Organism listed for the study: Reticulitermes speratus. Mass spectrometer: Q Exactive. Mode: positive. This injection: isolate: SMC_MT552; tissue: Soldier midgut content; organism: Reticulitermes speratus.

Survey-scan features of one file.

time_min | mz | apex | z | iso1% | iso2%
40.83 | 420.319 | 6.4e4 | - | - | -
40.83 | 441.298 | 4.8e4 | - | - | -
40.85 | 687.533 | 1.2e5 | 1 | 44 | -
40.85 | 668.583 | 7.0e4 | 1 | 38 | -
40.85 | 916.570 | 4.4e4 | 1 | 55 | -
40.85 | 833.707 | 3.2e4 | - | - | -
40.85 | 433.214 | 2.8e4 | - | - | -
40.85 | 681.253 | 2.5e4 | - | - | -
40.85 | 357.236 | 2.2e4 | - | - | -
40.89 | 870.576 | 1.2e5 | 1 | 54 | -
40.89 | 654.604 | 8.2e4 | 1 | 39 | -
40.89 | 854.601 | 7.2e4 | 1 | 57 | -
40.89 | 675.533 | 5.0e4 | 1 | 43 | -
40.89 | 671.559 | 4.6e4 | - | - | -
40.89 | 886.550 | 4.4e4 | - | - | -
40.89 | 894.591 | 4.1e4 | 1 | 57 | -
40.89 | 932.548 | 3.5e4 | - | - | -
40.89 | 659.559 | 2.8e4 | - | - | -
40.92 | 641.404 | 1.0e5 | 1 | 41 | -
40.92 | 620.577 | 9.0e4 | 1 | 51 | -
40.92 | 625.430 | 6.2e4 | - | - | -
40.92 | 335.222 | 2.3e4 | - | - | -
40.92 | 663.454 | 2.2e4 | - | - | -
40.95 | 318.227 | 2.2e4 | - | - | -
40.98 | 847.294 | 8.0e4 | 1 | 85 | 36
40.98 | 694.599 | 4.0e4 | - | - | -
40.98 | 806.688 | 3.2e4 | - | - | -
41.01 | 846.293 | 9.1e4 | - | - | -
41.01 | 832.703 | 5.6e4 | - | - | -
41.01 | 853.633 | 2.9e4 | - | - | -
41.06 | 653.566 | 3.2e4 | - | - | -
41.06 | 654.569 | 2.3e4 | - | - | -
41.08 | 744.593 | 1.3e5 | 1 | 43 | -
41.08 | 765.522 | 3.2e4 | - | - | -
41.11 | 917.642 | 3.1e4 | 1 | 71 | -
41.11 | 820.703 | 2.5e4 | - | - | -
41.11 | 262.069 | 2.2e4 | - | - | -
41.14 | 304.191 | 3.0e4 | - | - | -
41.14 | 817.400 | 3.0e4 | - | - | -
41.14 | 533.843 | 2.8e4 | - | - | -
41.14 | 338.842 | 2.3e4 | - | - | -
41.21 | 654.604 | 6.4e4 | 1 | 42 | -
41.21 | 675.533 | 3.9e4 | 1 | 55 | -
41.21 | 304.272 | 2.2e4 | - | - | -
41.21 | 342.963 | 2.2e4 | - | - | -
41.26 | 820.620 | 4.7e4 | 1 | 66 | -
41.26 | 837.597 | 3.4e4 | - | - | -
41.29 | 304.266 | 6.4e4 | - | - | -
41.29 | 836.594 | 3.0e4 | - | - | -
41.34 | 768.672 | 1.0e5 | 1 | 52 | -
41.34 | 817.400 | 2.4e4 | - | - | -
41.34 | 773.627 | 2.1e4 | - | - | -
41.37 | 826.714 | 5.6e4 | 1 | 66 | -
41.40 | 789.601 | 4.9e4 | - | - | -
41.40 | 875.674 | 3.2e4 | - | - | -
41.40 | 876.677 | 3.1e4 | - | - | -
41.40 | 784.490 | 2.1e4 | - | - | -
41.42 | 800.646 | 5.6e4 | - | - | -
41.48 | 854.745 | 5.8e4 | 1 | 58 | -
41.50 | 1032.793 | 5.0e4 | 1 | 78 | -
41.50 | 656.583 | 3.8e4 | 1 | 56 | -
41.50 | 536.577 | 2.6e4 | - | - | -
41.56 | 846.635 | 7.3e4 | 1 | 65 | -
41.56 | 371.168 | 2.3e4 | - | - | -
41.59 | 862.609 | 6.4e4 | 1 | 67 | -
41.59 | 616.534 | 4.5e4 | - | - | -
41.59 | 868.616 | 2.9e4 | - | - | -
41.63 | 703.527 | 1.1e5 | 1 | 49 | -
41.63 | 708.614 | 1.1e5 | 1 | 45 | -
41.63 | 729.544 | 5.4e4 | 1 | 38 | -
41.63 | 687.553 | 4.0e4 | 1 | 42 | -
41.63 | 251.047 | 2.7e4 | - | - | -
41.63 | 304.272 | 2.4e4 | - | - | -
41.69 | 247.105 | 2.9e4 | - | - | -
41.71 | 304.263 | 3.0e4 | - | - | -
41.79 | 473.483 | 6.1e4 | 1 | 34 | -
41.79 | 824.697 | 4.4e4 | - | - | -
41.82 | 821.707 | 2.3e4 | - | - | -
41.84 | 642.604 | 8.5e4 | 1 | 45 | -
41.84 | 647.560 | 3.4e4 | - | - | -
41.87 | 663.533 | 9.2e4 | 1 | 31 | -
41.87 | 850.713 | 5.6e4 | 1 | 49 | -
41.87 | 626.608 | 3.5e4 | - | - | -
41.87 | 270.855 | 2.2e4 | - | - | -
41.90 | 744.614 | 3.4e4 | - | - | -
41.90 | 647.537 | 2.9e4 | - | - | -
41.90 | 332.959 | 2.3e4 | - | - | -
41.90 | 609.582 | 2.2e4 | - | - | -
41.92 | 421.150 | 2.2e4 | - | - | -
41.95 | 304.234 | 4.3e4 | - | - | -
41.95 | 812.654 | 3.5e4 | 1 | 57 | -
41.95 | 304.188 | 2.4e4 | - | - | -
41.95 | 808.703 | 2.2e4 | - | - | -
41.98 | 668.619 | 7.3e4 | 1 | 56 | -
41.98 | 689.549 | 3.5e4 | - | - | -
41.98 | 336.844 | 2.6e4 | - | - | -
41.98 | 633.958 | 2.2e4 | - | - | -
42.00 | 770.630 | 5.5e4 | 1 | 42 | -
42.00 | 921.314 | 5.3e4 | 1 | 84 | -
42.00 | 862.750 | 4.5e4 | 1 | 45 | -
42.00 | 791.560 | 2.8e4 | - | - | -
42.03 | 1054.299 | 1.2e5 | 1 | 100 | 100
42.03 | 304.266 | 6.2e4 | - | - | -
42.03 | 920.312 | 4.6e4 | - | - | -
42.11 | 890.778 | 3.1e4 | - | - | -
42.11 | 712.682 | 3.0e4 | - | - | -
42.20 | 828.516 | 2.4e4 | - | - | -
42.20 | 533.843 | 2.3e4 | - | - | -
42.25 | 265.132 | 9.3e4 | - | - | -
42.25 | 672.608 | 2.8e4 | - | - | -
42.27 | 666.604 | 7.5e4 | 1 | 39 | -
42.27 | 687.533 | 3.7e4 | - | - | -
42.30 | 688.639 | 3.4e4 | - | - | -
42.30 | 345.018 | 2.2e4 | - | - | -
42.33 | 607.509 | 4.6e4 | 1 | 34 | -
42.33 | 909.694 | 3.7e4 | 1 | 62 | -
42.33 | 338.009 | 2.8e4 | - | - | -
42.33 | 304.272 | 2.7e4 | - | - | -
42.33 | 368.890 | 2.2e4 | - | - | -
42.33 | 629.491 | 2.2e4 | - | - | -
42.36 | 888.766 | 9.1e4 | 1 | 67 | -
42.38 | 876.765 | 2.7e4 | - | - | -
42.42 | 914.782 | 3.0e4 | - | - | -
42.44 | 780.671 | 2.6e4 | 1 | 65 | -
42.44 | 350.060 | 2.1e4 | - | - | -
42.47 | 699.596 | 8.3e4 | 1 | 56 | -
42.47 | 737.551 | 2.5e4 | - | - | -
42.47 | 255.232 | 2.3e4 | - | - | -
42.50 | 753.547 | 3.6e4 | - | - | -
42.53 | 732.617 | 5.9e4 | - | - | -
42.53 | 304.266 | 5.8e4 | - | - | -
42.55 | 892.798 | 4.9e4 | 1 | 52 | -
42.55 | 304.192 | 2.6e4 | - | - | -
42.55 | 913.723 | 2.6e4 | - | - | -
42.58 | 304.263 | 3.5e4 | - | - | -
42.58 | 241.180 | 2.5e4 | - | - | -
42.58 | 241.216 | 2.4e4 | - | - | -
42.60 | 295.004 | 6.4e4 | - | - | -
42.63 | 304.301 | 2.7e4 | - | - | -
42.65 | 796.703 | 3.9e4 | 1 | 57 | -
42.68 | 710.630 | 3.8e4 | - | - | -
42.68 | 277.910 | 2.2e4 | - | - | -
42.73 | 762.220 | 2.1e4 | - | - | -
42.76 | 736.646 | 5.4e4 | 1 | 43 | -
42.76 | 812.655 | 3.3e4 | 1 | 62 | -
42.76 | 806.687 | 3.2e4 | - | - | -
42.76 | 866.708 | 2.3e4 | - | - | -
42.81 | 1128.317 | 7.9e4 | - | - | -
42.81 | 652.624 | 2.5e4 | - | - | -
42.81 | 864.765 | 2.5e4 | - | - | -
42.81 | 757.574 | 2.3e4 | - | - | -
42.84 | 1129.318 | 1.1e5 | 1 | 99 | 73
42.84 | 911.711 | 7.1e4 | 1 | 63 | -
42.84 | 832.703 | 4.9e4 | 1 | 48 | -
42.84 | 895.736 | 2.9e4 | - | - | -
42.87 | 995.331 | 3.8e4 | - | - | -
42.87 | 994.331 | 3.0e4 | - | - | -
42.90 | 304.193 | 3.0e4 | - | - | -
42.90 | 678.640 | 2.9e4 | - | - | -
42.92 | 304.234 | 4.7e4 | - | - | -
42.92 | 304.308 | 2.6e4 | - | - | -
42.96 | 614.182 | 2.4e4 | - | - | -
42.96 | 333.974 | 2.3e4 | - | - | -
43.04 | 621.524 | 3.4e4 | - | - | -
43.04 | 433.214 | 2.8e4 | - | - | -
43.16 | 633.523 | 2.5e4 | - | - | -
43.19 | 609.524 | 1.1e5 | 1 | 50 | -
43.19 | 688.639 | 4.4e4 | 1 | 39 | -
43.19 | 762.661 | 3.0e4 | 1 | 67 | -
43.19 | 609.389 | 2.2e4 | - | - | -
43.23 | 890.782 | 1.2e5 | 1 | 69 | -
43.23 | 647.480 | 5.1e4 | 1 | 38 | -
43.23 | 304.189 | 3.3e4 | - | - | -
43.23 | 632.510 | 2.2e4 | - | - | -
43.23 | 571.461 | 2.1e4 | - | - | -
43.25 | 812.656 | 1.1e5 | 1 | 60 | -
43.28 | 911.711 | 5.3e4 | 1 | 60 | 37
43.28 | 937.726 | 5.3e4 | 1 | 60 | -
43.28 | 921.752 | 3.5e4 | - | - | -
43.28 | 304.303 | 2.4e4 | - | - | -
43.31 | 631.506 | 4.6e4 | - | - | -
43.31 | 904.797 | 2.7e4 | - | - | -
43.31 | 266.938 | 2.2e4 | - | - | -
43.31 | 387.952 | 2.2e4 | - | - | -
43.34 | 304.266 | 6.0e4 | - | - | -
43.37 | 939.736 | 3.0e4 | - | - | -
43.40 | 774.661 | 5.3e4 | 1 | 51 | -
43.40 | 251.000 | 2.3e4 | - | - | -
43.43 | 919.813 | 2.6e4 | - | - | -
43.45 | 740.464 | 2.3e4 | - | - | -
43.49 | 259.079 | 4.7e4 | - | - | -
43.49 | 431.238 | 3.4e4 | - | - | -
43.51 | 800.676 | 5.0e4 | 1 | 64 | -
43.51 | 290.913 | 2.7e4 | - | - | -
43.53 | 868.725 | 4.9e4 | 1 | 68 | -
43.53 | 821.606 | 2.2e4 | - | - | -
43.56 | 1202.337 | 7.1e4 | 1 | 95 | 108
43.61 | 360.990 | 5.5e4 | - | - | -
43.61 | 379.249 | 3.4e4 | - | - | -
43.64 | 750.661 | 5.8e4 | 1 | 60 | -
